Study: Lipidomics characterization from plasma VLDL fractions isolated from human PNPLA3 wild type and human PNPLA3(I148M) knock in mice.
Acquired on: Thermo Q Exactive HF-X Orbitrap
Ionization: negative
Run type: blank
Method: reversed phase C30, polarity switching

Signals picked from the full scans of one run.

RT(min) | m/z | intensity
22.79 | 831.8555 | 6.7e5
22.79 | 1126.0056 | 5.6e5
22.79 | 1154.0369 | 4.7e5
22.81 | 915.9504 | 4.0e5
22.82 | 250.9645 | 3.1e5
22.84 | 790.8119 | 6.9e5
22.84 | 901.9345 | 4.0e5
22.84 | 936.9432 | 3.0e5
22.85 | 343.0874 | 1.3e6
22.85 | 691.6985 | 1.0e6
22.85 | 357.0643 | 6.7e5
22.85 | 371.1190 | 5.8e5
22.85 | 863.8439 | 5.8e5
22.87 | 315.0926 | 3.8e6
22.87 | 779.7502 | 9.8e5
22.87 | 817.8396 | 8.4e5
22.87 | 733.7454 | 8.4e5
22.87 | 845.8710 | 6.6e5
22.87 | 697.6615 | 5.0e5
22.87 | 764.7595 | 3.6e5
22.87 | 792.7908 | 3.2e5
22.87 | 1183.0708 | 3.1e5
22.88 | 384.9358 | 3.2e6
22.88 | 907.9081 | 4.4e5
22.88 | 413.0907 | 3.2e5
22.90 | 731.6235 | 4.6e5
22.90 | 403.0932 | 4.3e5
22.90 | 992.0022 | 3.2e5
22.91 | 972.0126 | 2.9e5
22.92 | 859.8867 | 5.9e5
22.92 | 762.7805 | 4.5e5
22.92 | 1099.9767 | 3.9e5
22.94 | 520.9109 | 2.3e6
22.94 | 730.6203 | 1.5e6
22.95 | 803.8237 | 7.9e5
22.97 | 1097.9743 | 7.2e5
22.97 | 249.0407 | 6.9e5
22.97 | 846.8748 | 4.7e5
23.00 | 874.9065 | 3.8e5
23.00 | 963.9697 | 3.5e5
23.00 | 759.7978 | 3.1e5
23.03 | 690.9558 | 3.4e5
23.07 | 249.0493 | 9.3e5
23.08 | 248.9494 | 2.9e5
23.11 | 819.8180 | 3.7e5
23.13 | 248.8979 | 1.1e6
23.14 | 929.9660 | 3.6e5
23.18 | 706.7178 | 5.8e5
23.18 | 836.8159 | 4.6e5
23.20 | 725.6431 | 1.0e6
23.20 | 1098.9770 | 5.7e5
23.20 | 935.9389 | 3.9e5
23.20 | 1182.0680 | 3.7e5
23.21 | 957.9972 | 2.9e5
23.23 | 248.9022 | 1.2e6
23.30 | 873.9026 | 5.4e5
23.30 | 1866.9460 | 4.3e5
23.30 | 1965.9356 | 3.7e5
23.31 | 249.0419 | 9.5e5
23.31 | 877.8602 | 3.0e5
23.33 | 248.9006 | 1.1e6
23.37 | 772.9590 | 3.3e5
23.39 | 229.0942 | 1.7e6
23.39 | 249.0443 | 1.2e6
23.39 | 497.4206 | 3.5e5
23.41 | 888.9219 | 3.5e5
23.41 | 880.8799 | 3.3e5
23.43 | 248.9493 | 3.3e5
23.46 | 746.6152 | 1.9e6
23.46 | 832.8594 | 4.0e5
23.49 | 249.0486 | 1.1e6
23.57 | 943.9810 | 3.9e5
23.62 | 249.0438 | 1.2e6
23.62 | 331.9730 | 3.5e5
23.63 | 316.0963 | 4.3e5
23.69 | 248.9493 | 3.3e5
23.73 | 293.1763 | 7.1e5
23.73 | 536.8643 | 2.9e5
23.75 | 248.8993 | 1.2e6
23.76 | 864.8473 | 3.9e5
23.76 | 1172.9951 | 3.3e5
23.76 | 892.8787 | 3.1e5
23.79 | 765.7337 | 3.0e5
23.81 | 248.9033 | 1.1e6
23.86 | 248.9396 | 4.7e5
23.86 | 222.9693 | 4.4e5
23.89 | 248.9929 | 7.0e5
23.89 | 709.6444 | 4.2e5
23.91 | 248.9007 | 1.2e6
23.95 | 780.7536 | 6.1e5
23.95 | 1155.0396 | 4.0e5
23.98 | 1127.0084 | 5.3e5
24.04 | 249.0443 | 1.2e6
24.07 | 248.8978 | 1.0e6
24.08 | 737.7031 | 4.7e5
24.08 | 725.6923 | 3.8e5
24.09 | 457.3889 | 9.7e5
24.14 | 249.0400 | 3.6e5
24.20 | 429.3573 | 3.4e5
24.21 | 249.0451 | 1.2e6
24.21 | 919.9069 | 3.7e5
24.22 | 726.6463 | 5.4e5
24.24 | 248.8980 | 1.1e6
24.28 | 1156.0394 | 3.2e5
24.37 | 682.6436 | 4.7e5
24.41 | 468.4511 | 2.9e5
24.46 | 458.3922 | 3.4e5
24.46 | 852.9647 | 3.0e5
24.47 | 289.1156 | 1.6e6
24.47 | 249.0061 | 5.6e5
24.50 | 317.0823 | 5.2e5
24.53 | 397.3691 | 3.1e5
24.54 | 247.1053 | 6.5e5
24.54 | 770.9621 | 5.0e5
24.54 | 248.9494 | 3.4e5
24.57 | 808.7850 | 4.9e5
24.57 | 248.9445 | 4.4e5
24.59 | 253.1446 | 3.6e5
24.61 | 835.8129 | 6.4e5
24.61 | 713.6218 | 3.6e5
24.63 | 1028.8711 | 4.4e5
24.64 | 249.0418 | 9.2e5
24.67 | 807.7814 | 8.6e5
24.67 | 244.1136 | 4.4e5
24.69 | 425.4007 | 5.0e5
24.70 | 439.4161 | 5.8e5
24.70 | 263.9854 | 4.6e5
24.72 | 455.4114 | 3.6e5
24.74 | 745.6119 | 3.7e6
24.74 | 753.7234 | 3.3e5
24.76 | 751.7186 | 1.4e6
24.76 | 248.8975 | 9.1e5
24.77 | 453.4319 | 6.1e5
24.77 | 209.1543 | 3.2e5
24.85 | 471.4046 | 8.2e5
24.87 | 543.0275 | 3.5e5
24.90 | 249.0466 | 1.2e6
24.92 | 427.9716 | 5.8e5
24.93 | 344.9795 | 1.3e6
24.96 | 248.9019 | 1.3e6
24.96 | 249.0020 | 4.8e5
24.98 | 248.9971 | 4.5e5
25.03 | 743.5961 | 3.6e5
25.08 | 738.7062 | 2.9e5
25.16 | 426.9683 | 5.4e6
25.16 | 747.6183 | 6.3e5
25.16 | 428.9640 | 3.2e5
25.19 | 248.8967 | 7.0e5
25.31 | 231.1101 | 4.7e5
25.31 | 343.1241 | 3.8e5
25.32 | 299.0978 | 7.0e5
25.32 | 251.0917 | 6.1e5
25.32 | 201.0989 | 5.2e5
25.34 | 329.1083 | 1.1e7
25.34 | 215.1148 | 6.3e6
25.34 | 261.1207 | 3.9e6
25.34 | 588.8988 | 6.2e5
25.34 | 656.8863 | 3.6e5
25.34 | 299.1478 | 3.3e5
25.34 | 287.0989 | 3.1e5
25.35 | 316.9482 | 2.7e6
25.35 | 427.1564 | 9.9e5
25.35 | 452.9235 | 9.6e5
25.35 | 367.1353 | 6.7e5
25.35 | 313.1634 | 6.5e5
25.35 | 359.1692 | 5.5e5
25.35 | 375.1641 | 4.1e5
25.35 | 443.1517 | 3.5e5
25.37 | 389.1799 | 8.3e5
25.37 | 272.1370 | 3.1e5
25.38 | 343.1740 | 1.1e6
25.38 | 457.1673 | 1.1e6
25.38 | 294.9538 | 6.7e5
25.38 | 310.9313 | 6.4e5
25.38 | 227.0283 | 5.2e5
25.38 | 362.9416 | 4.8e5
25.38 | 378.9187 | 3.9e5
25.38 | 415.1571 | 3.9e5
25.38 | 386.1301 | 3.8e5
25.40 | 226.9659 | 1.2e6
25.40 | 242.9437 | 9.7e5
25.40 | 299.9194 | 3.8e5
25.41 | 231.9316 | 1.6e6
25.41 | 254.9912 | 5.4e5
25.41 | 362.8762 | 3.5e5
25.41 | 233.9307 | 3.0e5
25.46 | 471.9436 | 3.9e5
25.49 | 257.9394 | 6.5e5
25.52 | 212.9106 | 6.0e5
25.61 | 249.0461 | 4.2e5
25.63 | 248.8980 | 3.8e5
25.67 | 248.9586 | 3.5e5
25.69 | 248.9041 | 2.9e5
25.76 | 304.9144 | 6.2e5
25.79 | 242.9436 | 4.8e5
25.93 | 248.9019 | 3.4e5
26.01 | 357.0624 | 3.0e5
26.93 | 357.0623 | 3.9e5
27.47 | 231.9316 | 1.7e6
27.47 | 352.8541 | 9.5e5
27.71 | 248.9614 | 1.5e6
27.74 | 357.0622 | 5.7e5
27.74 | 383.0778 | 4.2e5
27.74 | 401.0879 | 3.4e5
27.82 | 248.9613 | 1.5e6
27.89 | 248.9040 | 3.2e5
27.91 | 357.0623 | 3.2e5
27.92 | 249.0466 | 3.6e5
27.95 | 248.9615 | 1.5e6
28.01 | 248.9614 | 1.4e6
28.07 | 357.0622 | 3.5e5
28.19 | 248.9614 | 1.5e6
28.21 | 357.0622 | 3.1e5
28.28 | 248.9005 | 4.7e5
28.34 | 248.9615 | 1.5e6
28.34 | 248.8977 | 3.5e5
28.41 | 249.0424 | 3.6e5
28.60 | 357.0622 | 3.0e5
28.80 | 248.9042 | 3.9e5
